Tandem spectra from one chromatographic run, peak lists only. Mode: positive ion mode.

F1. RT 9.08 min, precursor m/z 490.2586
148.1179 ... 548
151.1466 ... 536
174.0292 ... 476
177.0962 ... 548
193.1983 ... 500
206.0994 ... 536
216.9157 ... 655
219.1493 ... 464
242.2785 ... 452
246.1259 ... 572
262.1924 ... 536
276.9387 ... 762
279.1909 ... 1000
288.9210 ... 988
292.2246 ... 774
317.9376 ... 667
335.0695 ... 524
345.3262 ... 655
363.1865 ... 524
380.2914 ... 500
383.1783 ... 619
393.3040 ... 476
408.3339 ... 476
421.7714 ... 524
422.3111 ... 488
426.6907 ... 476
431.1715 ... 619
435.2478 ... 476
440.7295 ... 452
453.3281 ... 452
459.2827 ... 583
459.8311 ... 536
461.1808 ... 762
471.4702 ... 452
488.3463 ... 738
488.4079 ... 774

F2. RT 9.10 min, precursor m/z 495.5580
63.8980 ... 342
148.0621 ... 384
158.9603 ... 592
159.1184 ... 292
226.9527 ... 409
243.2957 ... 467
312.0490 ... 367
327.2822 ... 342
340.7221 ... 384
356.9195 ... 342
362.9211 ... 292
368.2832 ... 333
397.2057 ... 367
424.8960 ... 600
427.2994 ... 659
430.9218 ... 267
431.1756 ... 450
448.3797 ... 309
455.2035 ... 484
469.7863 ... 367
480.1707 ... 484
480.3321 ... 333
492.2698 ... 792
493.2681 ... 1000
493.4148 ... 333

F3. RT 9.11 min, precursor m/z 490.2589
137.0588 ... 490
142.0574 ... 479
147.0901 ... 531
151.0975 ... 552
200.9430 ... 406
216.9185 ... 479
226.9489 ... 427
240.9171 ... 386
242.2845 ... 375
277.1904 ... 490
280.2007 ... 438
288.9233 ... 1000
292.0407 ... 479
292.1938 ... 479
317.1819 ... 448
326.1811 ... 490
350.2776 ... 448
353.2604 ... 469
354.7357 ... 375
356.9155 ... 375
371.1418 ... 427
381.2947 ... 792
414.7252 ... 417
419.7502 ... 459
420.3335 ... 427
421.3094 ... 448
423.3217 ... 438
424.9084 ... 406
436.8893 ... 521
438.1841 ... 542
453.3410 ... 417
456.3250 ... 448
469.7386 ... 479
471.3274 ... 583
483.1058 ... 386
488.4661 ... 469

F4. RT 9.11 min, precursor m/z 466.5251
105.0743 ... 53
125.0140 ... 42
177.0519 ... 132
188.0267 ... 45
194.0817 ... 53
195.0784 ... 53
212.0504 ... 60
213.0320 ... 143
230.0608 ... 132
336.1596 ... 70
339.3052 ... 64
396.9278 ... 53
429.0166 ... 47
430.2790 ... 79
434.2184 ... 63
437.2763 ... 44
438.2674 ... 50
443.1686 ... 56
466.5314 ... 1000

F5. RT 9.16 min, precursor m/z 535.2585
95.0899 ... 654
131.0835 ... 480
150.0903 ... 907
151.1125 ... 774
165.0682 ... 573
195.1371 ... 627
213.0986 ... 467
257.1157 ... 467
261.0755 ... 480
297.0625 ... 480
308.1205 ... 534
309.1555 ... 880
316.1624 ... 614
383.8725 ... 520
408.2740 ... 507
421.1956 ... 480
421.2406 ... 587
434.2025 ... 654
435.2413 ... 1000
436.2578 ... 841
436.3410 ... 747
447.2136 ... 987
458.2836 ... 493
460.2329 ... 467
462.2302 ... 507
464.2854 ... 507
473.2270 ... 654
477.2280 ... 480
492.5492 ... 560
493.3313 ... 854
506.2582 ... 600
507.2849 ... 933
509.4148 ... 680
521.4070 ... 480
533.2510 ... 841
533.3214 ... 707

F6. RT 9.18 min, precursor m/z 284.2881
78.0158 ... 548
95.9828 ... 476
102.0958 ... 536
109.0988 ... 464
111.1165 ... 464
153.1228 ... 524
186.9993 ... 607
189.1681 ... 536
199.2426 ... 476
200.1962 ... 786
215.9319 ... 488
230.1535 ... 667
237.1906 ... 500
241.1676 ... 548
243.8828 ... 1000
247.2402 ... 571
250.1717 ... 655
253.2176 ... 560
258.8930 ... 512
266.2854 ... 417
268.2946 ... 476
269.2162 ... 417
269.3044 ... 417
282.0831 ... 452
282.2760 ... 916
282.7052 ... 476

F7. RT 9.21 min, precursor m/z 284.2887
66.9843 ... 600
94.9714 ... 600
107.0854 ... 584
113.1226 ... 923
116.1121 ... 1000
135.1204 ... 508
142.0314 ... 631
142.1287 ... 661
144.1432 ... 815
156.1398 ... 769
161.1282 ... 738
165.0757 ... 677
193.0849 ... 631
200.2046 ... 677
207.1494 ... 692
209.2056 ... 584
210.0672 ... 908
222.8597 ... 646
223.2848 ... 661
225.1146 ... 769
229.0617 ... 600
237.1797 ... 646
240.1548 ... 677
242.2475 ... 677
243.8051 ... 631
244.1657 ... 785
252.2332 ... 600
261.1649 ... 631
262.1790 ... 600
265.2435 ... 631
269.3059 ... 615
282.1511 ... 754
282.2157 ... 677
282.2782 ... 954

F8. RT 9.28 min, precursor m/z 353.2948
97.0681 ... 476
111.0828 ... 387
113.0792 ... 387
149.1332 ... 516
155.1120 ... 355
157.0540 ... 379
172.1335 ... 306
181.1346 ... 403
193.0851 ... 306
203.1472 ... 371
218.9183 ... 347
218.9904 ... 403
220.0639 ... 387
220.9366 ... 322
223.0947 ... 355
228.1862 ... 371
245.2370 ... 322
267.1510 ... 347
288.9176 ... 580
295.2711 ... 677
296.2819 ... 306
313.1256 ... 274
313.3022 ... 274
313.7463 ... 476
314.2849 ... 290
316.0456 ... 282
331.2336 ... 322
331.3053 ... 1000
332.3030 ... 290
333.3160 ... 339
343.1736 ... 387
343.2400 ... 371
349.1392 ... 315
349.2917 ... 306
349.3177 ... 331
351.2722 ... 274

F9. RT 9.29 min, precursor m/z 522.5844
191.1099 ... 707
201.0844 ... 638
242.2075 ... 604
280.2011 ... 604
320.8618 ... 672
323.2335 ... 776
340.7701 ... 604
341.2075 ... 655
356.6770 ... 707
363.1641 ... 931
364.2535 ... 879
366.7802 ... 793
382.3065 ... 793
520.5856 ... 1000

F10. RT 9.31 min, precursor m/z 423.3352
156.9816 ... 780
191.1791 ... 508
230.0842 ... 1000
261.0883 ... 627
280.1877 ... 695
288.9270 ... 678
310.8725 ... 678
313.2019 ... 458
353.2769 ... 593
353.3169 ... 763

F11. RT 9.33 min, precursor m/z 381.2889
99.0569 ... 142
109.1003 ... 1000
127.1120 ... 261
132.0036 ... 135
154.9658 ... 176
168.0686 ... 123
170.0587 ... 120
173.0253 ... 123
177.1706 ... 217
179.1818 ... 123
239.2412 ... 120
255.2299 ... 110
257.1956 ... 132
263.1314 ... 145
263.1540 ... 116
279.1989 ... 110
282.1537 ... 164
286.2001 ... 120
294.7823 ... 110
314.8650 ... 170
321.2328 ... 195
332.2270 ... 116
341.1635 ... 145
341.2444 ... 110
342.3778 ... 145
348.3402 ... 116
351.0685 ... 157
351.9342 ... 116
352.2143 ... 185
365.3422 ... 176
366.0679 ... 148
366.3452 ... 126
370.2534 ... 151
378.4210 ... 116
379.2036 ... 129

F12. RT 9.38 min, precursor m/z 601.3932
135.0528 ... 386
157.0936 ... 404
158.9576 ... 430
175.9562 ... 395
182.0461 ... 386
200.1057 ... 535
239.2423 ... 562
245.0900 ... 439
252.0182 ... 360
264.2651 ... 412
274.2685 ... 377
276.1373 ... 386
291.1534 ... 412
309.2406 ... 386
327.7644 ... 377
332.9193 ... 465
345.2013 ... 1000
352.1759 ... 465
399.0716 ... 368
434.2387 ... 412
435.8370 ... 360
442.0963 ... 360
462.2665 ... 553
472.3473 ... 368
477.2697 ... 553
497.2546 ... 395
505.2547 ... 606
533.2490 ... 632
533.5632 ... 360
552.8104 ... 421
575.2958 ... 447
598.2634 ... 465
598.3915 ... 553
599.3816 ... 930
599.4302 ... 421
599.8759 ... 377

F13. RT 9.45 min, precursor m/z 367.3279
91.0936 ... 79
95.0892 ... 76
97.1051 ... 85
105.0703 ... 72
111.1176 ... 82
119.0818 ... 66
123.1162 ... 146
133.1019 ... 106
144.0856 ... 70
145.1007 ... 351
147.1164 ... 91
149.1305 ... 126
157.1012 ... 377
158.1058 ... 69
159.1178 ... 290
160.1177 ... 82
173.1313 ... 146
183.9118 ... 72
184.0225 ... 67
187.1515 ... 136
198.1341 ... 79
199.1474 ... 108
201.1563 ... 85
219.2049 ... 112
239.1838 ... 70
241.1952 ... 97
252.8746 ... 108
254.2031 ... 76
255.2091 ... 112
256.2094 ... 97
301.0095 ... 72
301.1718 ... 215
321.1605 ... 94
339.2315 ... 81
350.2689 ... 103
365.3177 ... 1000

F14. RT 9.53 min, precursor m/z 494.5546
137.0916 ... 131
151.0733 ... 140
153.0466 ... 124
158.9629 ... 131
191.1127 ... 180
209.1165 ... 127
213.1131 ... 127
226.9488 ... 482
235.1201 ... 124
271.3105 ... 112
277.1377 ... 115
288.8932 ... 171
288.9237 ... 134
321.6645 ... 143
334.1923 ... 112
356.9044 ... 118
356.9298 ... 171
361.2814 ... 118
366.1781 ... 127
379.0832 ... 121
383.6814 ... 124
389.3081 ... 112
392.6691 ... 109
419.1801 ... 121
424.2237 ... 115
425.1384 ... 134
442.3526 ... 137
445.2499 ... 115
455.3440 ... 115
457.1296 ... 121
469.8126 ... 112
471.7991 ... 121
474.8779 ... 134
492.2702 ... 165
492.3993 ... 1000
492.5436 ... 314

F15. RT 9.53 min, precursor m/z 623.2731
131.0812 ... 179
140.9827 ... 179
157.0665 ... 174
157.1064 ... 200
166.1363 ... 187
189.0081 ... 191
223.0323 ... 179
231.0695 ... 191
250.0857 ... 187
263.1054 ... 179
269.0303 ... 251
274.2164 ... 183
293.1033 ... 221
306.1600 ... 213
339.2837 ... 264
367.1302 ... 225
415.6870 ... 213
425.2738 ... 187
434.2563 ... 200
459.2156 ... 247
472.2445 ... 277
476.2318 ... 272
503.2424 ... 208
535.2582 ... 311
545.2522 ... 1000
546.2594 ... 996
548.2658 ... 247
564.2636 ... 264
573.2494 ... 413
574.2481 ... 400
579.2711 ... 196
595.2988 ... 183
605.2715 ... 408
606.2872 ... 391
607.2706 ... 191
621.4520 ... 183

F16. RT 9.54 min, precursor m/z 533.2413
91.9812 ... 411
128.9525 ... 439
219.1731 ... 346
243.9328 ... 327
261.0980 ... 430
264.9294 ... 468
336.7990 ... 411
377.7900 ... 430
406.2134 ... 355
416.8281 ... 393
422.2051 ... 374
424.9127 ... 383
434.7998 ... 383
445.2049 ... 430
446.2038 ... 327
446.2460 ... 580
450.2955 ... 411
451.2440 ... 318
459.8699 ... 355
462.2710 ... 439
464.2381 ... 402
472.2488 ... 337
473.2269 ... 327
477.2672 ... 374
488.3484 ... 355
495.2428 ... 439
504.2088 ... 486
505.2118 ... 673
505.2530 ... 1000
506.2587 ... 766
513.4071 ... 337
518.4343 ... 327
530.2336 ... 430
530.3758 ... 346
531.3849 ... 411
531.6967 ... 514

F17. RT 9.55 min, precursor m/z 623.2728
97.0328 ... 218
182.0061 ... 185
188.0405 ... 211
206.9834 ... 170
226.9598 ... 285
247.1043 ... 193
274.1964 ... 204
281.0779 ... 204
337.3140 ... 252
353.2680 ... 200
379.1953 ... 185
383.2836 ... 174
423.7153 ... 174
433.2322 ... 181
458.2407 ... 189
459.0889 ... 185
459.2145 ... 333
467.2919 ... 218
478.2235 ... 226
486.2113 ... 226
504.2927 ... 207
535.2740 ... 329
545.2496 ... 1000
546.2547 ... 507
547.2668 ... 207
560.8284 ... 174
564.2670 ... 233
573.2465 ... 626
574.2474 ... 211
575.2523 ... 244
576.7155 ... 211
600.3449 ... 207
605.2815 ... 703
606.2810 ... 455
608.0160 ... 174
621.3799 ... 300

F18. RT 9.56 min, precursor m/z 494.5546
220.9356 ... 262
226.9527 ... 655
238.2525 ... 276
242.2830 ... 317
264.2785 ... 359
288.9192 ... 276
323.2440 ... 297
334.1776 ... 345
367.1841 ... 241
381.3200 ... 310
405.0547 ... 283
419.1106 ... 241
424.9166 ... 276
427.2172 ... 262
442.8715 ... 248
449.2273 ... 241
467.3564 ... 262
492.4056 ... 1000
492.5490 ... 352

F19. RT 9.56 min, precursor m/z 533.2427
158.9628 ... 292
179.0804 ... 292
190.1233 ... 278
209.0819 ... 361
229.1401 ... 299
232.1265 ... 299
263.1602 ... 285
284.3306 ... 312
293.1167 ... 292
322.0999 ... 257
339.1698 ... 257
357.6735 ... 278
398.8973 ... 264
400.8396 ... 340
415.1796 ... 319
416.1779 ... 257
417.2058 ... 292
421.2321 ... 278
422.2866 ... 299
433.2363 ... 285
445.2454 ... 278
446.2708 ... 285
462.2392 ... 424
466.3415 ... 299
474.2560 ... 278
475.2767 ... 361
478.2798 ... 271
489.6729 ... 319
490.2290 ... 285
490.2825 ... 299
504.2095 ... 264
505.2593 ... 1000
506.2709 ... 569
518.2346 ... 278
518.4481 ... 257
530.3829 ... 410

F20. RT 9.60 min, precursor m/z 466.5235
121.0601 ... 562
125.9549 ... 1000
197.1496 ... 750
199.1359 ... 641
207.1753 ... 625
211.1794 ... 703
222.0642 ... 688
223.2046 ... 688
225.1207 ... 703
226.9528 ... 703
270.1184 ... 844
279.1924 ... 781
301.1689 ... 641
303.9455 ... 688
304.3065 ... 859
309.8240 ... 562
328.8866 ... 562
332.9417 ... 750
354.1515 ... 641
354.2227 ... 703
354.7960 ... 641
355.3028 ... 578
361.1904 ... 562
366.2046 ... 594
367.3099 ... 578
385.3477 ... 562
402.8745 ... 562
416.3282 ... 750
420.1176 ... 703
422.8390 ... 562
423.2975 ... 625
426.3497 ... 625
430.7873 ... 797
444.2297 ... 594
448.5189 ... 656
462.9437 ... 625

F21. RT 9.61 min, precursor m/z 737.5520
126.0600 ... 315
184.0849 ... 387
226.9527 ... 694
258.9058 ... 378
262.9181 ... 315
288.9167 ... 315
306.1072 ... 369
320.8754 ... 252
334.2213 ... 333
345.2006 ... 387
352.0458 ... 333
362.9232 ... 360
375.2871 ... 315
436.2623 ... 252
471.2932 ... 405
478.2233 ... 342
479.2292 ... 369
481.4976 ... 351
493.2602 ... 351
494.5709 ... 414
519.3317 ... 324
559.3259 ... 460
602.8738 ... 387
650.4020 ... 405
653.5173 ... 315
708.4728 ... 387
735.4944 ... 1000

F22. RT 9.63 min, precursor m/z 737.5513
160.9690 ... 532
205.0862 ... 522
207.1207 ... 478
220.2201 ... 532
226.9530 ... 1000
239.1379 ... 435
254.9719 ... 532
270.8776 ... 478
277.1771 ... 424
411.1741 ... 446
436.2672 ... 685
451.2457 ... 457
469.3585 ... 402
474.4133 ... 391
484.3008 ... 391
495.1757 ... 435
535.4337 ... 457
601.0762 ... 619
616.3133 ... 619
631.4309 ... 435
637.6378 ... 391
692.9890 ... 468
695.0129 ... 435
704.8069 ... 435
708.4523 ... 457
733.5538 ... 424
735.4596 ... 283
735.5087 ... 859

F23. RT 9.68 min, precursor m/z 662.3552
133.0666 ... 91
232.1382 ... 89
297.1475 ... 80
301.1891 ... 83
303.2548 ... 80
346.2435 ... 80
353.3011 ... 133
383.8325 ... 117
385.2689 ... 87
386.2070 ... 93
390.1913 ... 91
434.2594 ... 93
447.2923 ... 100
479.3111 ... 85
481.1605 ... 85
487.0900 ... 80
524.8157 ... 89
527.4083 ... 80
542.7809 ... 87
551.7252 ... 100
559.3060 ... 82
587.3502 ... 120
597.4311 ... 87
602.3455 ... 1000
603.3452 ... 396
604.3586 ... 89
607.4016 ... 83
627.5950 ... 82
630.3440 ... 770
630.4353 ... 117
631.3445 ... 320
632.3524 ... 182
633.3522 ... 117
638.9093 ... 82
659.4308 ... 111
660.7816 ... 106

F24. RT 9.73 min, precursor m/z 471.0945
116.0531 ... 566
124.1164 ... 104
128.1436 ... 137
172.0365 ... 118
172.1144 ... 1000
173.1179 ... 157
174.1103 ... 107
189.1636 ... 110
198.0053 ... 102
200.9399 ... 107
223.9631 ... 124
231.1386 ... 104
238.0677 ... 107
244.9559 ... 124
246.9818 ... 129
268.0231 ... 200
285.9837 ... 104
286.0330 ... 404
288.0336 ... 228
299.6918 ... 110
309.0427 ... 132
372.2004 ... 124
387.1816 ... 113
388.3888 ... 159
395.1608 ... 253
397.3438 ... 140
403.0256 ... 104
403.6531 ... 135
425.2646 ... 107
440.4572 ... 107
467.5250 ... 132
468.2937 ... 126
468.3869 ... 162
468.5432 ... 390
469.3546 ... 118
469.3882 ... 143

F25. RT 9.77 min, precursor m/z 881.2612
158.9574 ... 81
174.1128 ... 97
226.9536 ... 59
227.1044 ... 64
268.2628 ... 62
273.0665 ... 59
279.1950 ... 64
304.0905 ... 56
306.1277 ... 59
311.1945 ... 58
355.1814 ... 59
419.2440 ... 62
443.4989 ... 58
466.5338 ... 68
471.1030 ... 769
472.1065 ... 204
472.7940 ... 67
473.1009 ... 1000
474.1011 ... 204
474.1386 ... 87
475.0900 ... 123
476.0859 ... 56
490.1802 ... 76
495.2014 ... 67
569.4716 ... 67
600.3386 ... 75
604.8678 ... 65
623.2790 ... 58
659.0837 ... 59
679.4061 ... 58
706.3494 ... 70
707.8049 ... 78
746.8763 ... 67
792.7252 ... 56
863.7712 ... 81
879.5747 ... 88

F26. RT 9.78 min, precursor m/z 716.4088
123.9415 ... 472
133.0987 ... 396
147.0757 ... 443
183.0790 ... 462
226.9490 ... 1000
235.1291 ... 387
242.9178 ... 774
243.9419 ... 396
301.1378 ... 415
306.8951 ... 387
359.2109 ... 415
368.3252 ... 396
413.1300 ... 424
413.1826 ... 377
424.9099 ... 594
431.1673 ... 434
432.2262 ... 377
433.1658 ... 453
442.8756 ... 736
444.8758 ... 377
447.9047 ... 783
460.2243 ... 472
461.2222 ... 585
488.2599 ... 528
513.3210 ... 377
515.2076 ... 377
515.8920 ... 585
576.3998 ... 396
602.8442 ... 405
646.2715 ... 396
652.4897 ... 396
680.3936 ... 396
686.4502 ... 472
694.5148 ... 405
704.1099 ... 377
707.8223 ... 387

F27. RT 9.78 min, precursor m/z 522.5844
156.0776 ... 333
186.8850 ... 376
203.0279 ... 325
204.8754 ... 427
269.3044 ... 393
270.3185 ... 367
271.3103 ... 308
277.0381 ... 325
317.9056 ... 393
320.8702 ... 290
320.9043 ... 350
383.6733 ... 445
426.8264 ... 342
441.1349 ... 325
457.3547 ... 316
520.5867 ... 1000

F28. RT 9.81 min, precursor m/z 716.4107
147.0467 ... 362
158.9617 ... 348
160.0958 ... 284
226.9529 ... 610
252.9105 ... 319
263.1214 ... 312
278.2121 ... 305
279.1930 ... 291
281.0678 ... 305
299.0621 ... 312
306.9021 ... 390
307.9001 ... 284
320.8758 ... 355
337.1531 ... 312
409.3038 ... 390
424.2448 ... 326
426.1729 ... 284
430.9080 ... 312
432.2165 ... 489
434.2318 ... 298
444.8600 ... 319
447.8951 ... 404
448.9109 ... 419
456.8484 ... 284
460.2279 ... 1000
463.2466 ... 348
473.8502 ... 333
485.3354 ... 319
494.9103 ... 305
515.0406 ... 305
542.2951 ... 298
562.7437 ... 333
582.8065 ... 298
627.7108 ... 291
649.3820 ... 355
714.1645 ... 305

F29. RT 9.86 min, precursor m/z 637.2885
158.9629 ... 470
226.9511 ... 753
254.0859 ... 113
278.1388 ... 106
327.1667 ... 121
337.2039 ... 128
362.9240 ... 245
371.1803 ... 128
391.1633 ... 138
422.2395 ... 110
430.9131 ... 539
437.1601 ... 143
446.2114 ... 136
473.2343 ... 138
474.2457 ... 184
475.2372 ... 125
486.2365 ... 145
487.2098 ... 132
498.8965 ... 113
503.2338 ... 113
505.2357 ... 156
510.2812 ... 121
515.2975 ... 115
518.2249 ... 117
521.2242 ... 123
549.2822 ... 175
550.2890 ... 164
559.2139 ... 201
559.2713 ... 1000
560.2725 ... 314
566.8786 ... 216
572.6734 ... 108
587.2645 ... 171
619.2831 ... 361
620.2953 ... 439
635.4366 ... 123

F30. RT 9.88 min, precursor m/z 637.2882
158.9612 ... 136
226.9526 ... 175
362.9297 ... 276
430.9126 ... 118
437.1424 ... 97
444.2299 ... 79
457.2341 ... 61
459.2183 ... 110
473.2285 ... 201
476.2451 ... 59
485.2254 ... 140
486.1975 ... 73
486.2310 ... 61
487.2091 ... 72
490.2383 ... 72
498.8992 ... 61
499.2182 ... 59
500.2148 ... 80
513.2202 ... 65
514.2319 ... 66
531.2531 ... 101
532.2501 ... 67
546.2513 ... 88
559.2706 ... 1000
560.2750 ... 461
561.2771 ... 152
574.2436 ... 72
577.2784 ... 61
587.2646 ... 220
588.2647 ... 104
591.2997 ... 101
619.2924 ... 803
620.2971 ... 299
621.2965 ... 144
635.3770 ... 59
635.4703 ... 61

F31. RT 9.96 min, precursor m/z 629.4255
158.9680 ... 512
178.0113 ... 262
216.9188 ... 250
216.9686 ... 280
226.9521 ... 311
253.1448 ... 250
278.8533 ... 244
286.3278 ... 378
287.3154 ... 280
288.9200 ... 250
351.1801 ... 293
352.2610 ... 293
354.8898 ... 262
356.9219 ... 274
373.1425 ... 299
373.2356 ... 1000
374.2481 ... 268
374.8207 ... 317
385.1329 ... 293
404.9266 ... 262
422.9093 ... 299
423.0479 ... 323
424.8896 ... 799
429.1902 ... 293
430.9129 ... 250
442.7962 ... 311
465.4094 ... 250
493.8926 ... 268
505.2363 ... 305
513.2581 ... 256
531.3064 ... 256
535.4894 ... 274
541.2575 ... 299
598.3862 ... 335
626.4201 ... 311
627.4747 ... 274

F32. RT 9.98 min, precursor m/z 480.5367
134.1038 ... 83
140.0574 ... 96
143.1411 ... 74
173.1190 ... 91
208.1185 ... 89
212.0186 ... 72
215.0287 ... 74
226.9486 ... 78
229.2361 ... 81
230.1139 ... 106
256.2869 ... 87
261.1745 ... 72
263.1532 ... 79
264.8705 ... 76
278.9956 ... 81
279.1913 ... 1000
279.3016 ... 72
280.1940 ... 121
295.1848 ... 110
326.3030 ... 95
329.2397 ... 87
338.1985 ... 85
367.3249 ... 229
368.3322 ... 117
381.3448 ... 91
409.9597 ... 79
415.2153 ... 108
419.7946 ... 83
432.6805 ... 104
439.1215 ... 72
440.1398 ... 72
445.3118 ... 89
477.3190 ... 138
477.4041 ... 93
478.2746 ... 81
478.3965 ... 74

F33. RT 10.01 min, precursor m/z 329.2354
90.9741 ... 947
109.1008 ... 697
145.1222 ... 982
154.1317 ... 786
160.1066 ... 840
190.1040 ... 822
191.9002 ... 714
215.1954 ... 643
225.1116 ... 840
228.1078 ... 1000
258.1281 ... 804
261.1620 ... 947
281.2346 ... 643
285.2813 ... 464
286.2843 ... 661
290.1595 ... 750
313.9187 ... 768
327.1335 ... 464
327.1919 ... 590

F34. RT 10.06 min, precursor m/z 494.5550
158.9635 ... 163
185.8906 ... 134
197.1133 ... 131
220.9312 ... 122
226.0834 ... 116
226.9489 ... 1000
242.2915 ... 119
256.2705 ... 110
267.1434 ... 154
270.3153 ... 212
288.9258 ... 177
294.9502 ... 128
295.1616 ... 148
300.6960 ... 113
312.7739 ... 116
313.8520 ... 131
326.3361 ... 113
345.2487 ... 113
359.2187 ... 113
362.9301 ... 134
363.8242 ... 189
379.3195 ... 110
424.8716 ... 116
425.2368 ... 140
429.2480 ... 110
436.3699 ... 137
443.4248 ... 134
447.7606 ... 137
448.2914 ... 131
453.7848 ... 134
460.2626 ... 145
471.8069 ... 137
477.4055 ... 122
478.3932 ... 140
491.0967 ... 148
492.5444 ... 349

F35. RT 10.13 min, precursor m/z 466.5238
111.1181 ... 381
116.0548 ... 440
158.9669 ... 517
214.2500 ... 373
226.9533 ... 508
240.2468 ... 347
242.2890 ... 1000
243.0623 ... 398
244.2927 ... 373
252.8782 ... 314
270.3137 ... 297
286.8930 ... 356
299.3231 ... 364
301.1854 ... 432
330.9101 ... 390
332.1749 ... 339
334.8174 ... 390
339.7851 ... 347
349.2348 ... 339
354.0606 ... 390
367.3013 ... 330
397.9984 ... 347
400.4123 ... 314
415.7993 ... 322
431.2903 ... 347
455.8439 ... 339
463.4308 ... 314
463.5379 ... 483
464.3481 ... 297
464.3781 ... 644
464.5237 ... 246

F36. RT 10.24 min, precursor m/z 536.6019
226.9561 ... 73
228.0598 ... 68
252.8662 ... 77
255.2868 ... 112
262.9309 ... 71
281.1746 ... 70
336.7907 ... 59
336.9308 ... 71
492.5506 ... 70
494.8350 ... 68
495.2247 ... 84
495.2981 ... 1000
496.3024 ... 295
497.3062 ... 117
505.4867 ... 82
533.2622 ... 44
534.3150 ... 88

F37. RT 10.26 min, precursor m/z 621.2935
146.1182 ... 153
158.9708 ... 51
226.9505 ... 79
424.2367 ... 60
431.1851 ... 60
446.2079 ... 60
447.2247 ... 75
459.2226 ... 146
460.2249 ... 173
461.2354 ... 162
462.2390 ... 82
473.2400 ... 50
478.5555 ... 54
489.2633 ... 58
493.2509 ... 104
505.2205 ... 154
505.2613 ... 56
506.2333 ... 64
517.2587 ... 52
519.2525 ... 69
533.2560 ... 253
534.2579 ... 51
546.2636 ... 61
552.3685 ... 54
559.9819 ... 52
561.2855 ... 1000
562.2903 ... 479
563.2982 ... 75
564.2966 ... 51
576.2584 ... 56
590.2826 ... 74
592.2664 ... 67
593.2751 ... 169
594.3372 ... 77
617.5959 ... 51
619.4341 ... 58

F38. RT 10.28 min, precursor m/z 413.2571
105.0735 ... 136
107.0896 ... 99
109.1012 ... 182
125.1388 ... 103
131.0904 ... 182
137.0940 ... 91
139.1407 ... 93
145.1054 ... 107
146.1030 ... 182
147.1178 ... 182
151.1075 ... 91
151.1540 ... 99
159.1165 ... 458
161.1322 ... 117
162.1406 ... 105
171.1190 ... 95
177.1278 ... 166
187.1487 ... 168
207.1210 ... 93
213.1622 ... 138
221.2258 ... 95
226.9540 ... 103
228.0810 ... 93
255.2154 ... 142
267.2085 ... 103
275.0509 ... 107
301.1406 ... 385
353.3176 ... 105
395.3664 ... 1000
396.3659 ... 231
398.3771 ... 113
399.7090 ... 95
410.4735 ... 379
411.3084 ... 111
411.3632 ... 105
411.4720 ... 281

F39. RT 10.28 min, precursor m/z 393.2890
95.0860 ... 196
117.0694 ... 205
125.1321 ... 210
133.1061 ... 228
135.1249 ... 205
137.0637 ... 170
138.1353 ... 188
142.0766 ... 165
145.1000 ... 625
145.1272 ... 179
147.1177 ... 205
149.0207 ... 1000
150.0314 ... 241
151.1467 ... 174
155.0921 ... 219
157.1001 ... 179
159.1155 ... 366
167.0378 ... 196
171.1180 ... 250
173.1299 ... 326
185.1289 ... 188
215.1753 ... 165
221.2258 ... 183
224.8999 ... 170
235.2466 ... 188
241.1980 ... 170
246.7448 ... 228
275.2795 ... 232
277.9236 ... 174
289.2910 ... 237
290.3090 ... 263
297.2634 ... 205
346.7928 ... 170
350.0063 ... 295
364.7969 ... 165
391.2703 ... 188

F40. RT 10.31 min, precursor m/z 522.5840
131.1564 ... 237
180.8694 ... 263
184.8880 ... 212
209.0790 ... 231
219.9250 ... 288
226.9521 ... 269
250.0415 ... 224
252.8780 ... 301
270.3082 ... 224
275.2026 ... 295
282.1801 ... 231
283.2812 ... 301
288.9235 ... 244
320.8581 ... 372
321.8636 ... 218
322.8740 ... 173
388.8459 ... 474
417.7427 ... 288
431.2502 ... 282
433.7834 ... 282
451.3719 ... 762
452.3836 ... 455
453.2482 ... 282
456.8371 ... 301
464.7870 ... 237
495.8230 ... 244
506.1494 ... 237
519.3318 ... 250
520.0941 ... 269
520.4755 ... 558
520.5867 ... 1000
520.8285 ... 218

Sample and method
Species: Cyanobacteria
Acquired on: maXis
Preparation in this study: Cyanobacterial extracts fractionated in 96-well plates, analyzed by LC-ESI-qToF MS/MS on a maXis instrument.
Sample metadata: method: LC-ESI-qToF MS/MS, maXis
Project: Cyanobacteria
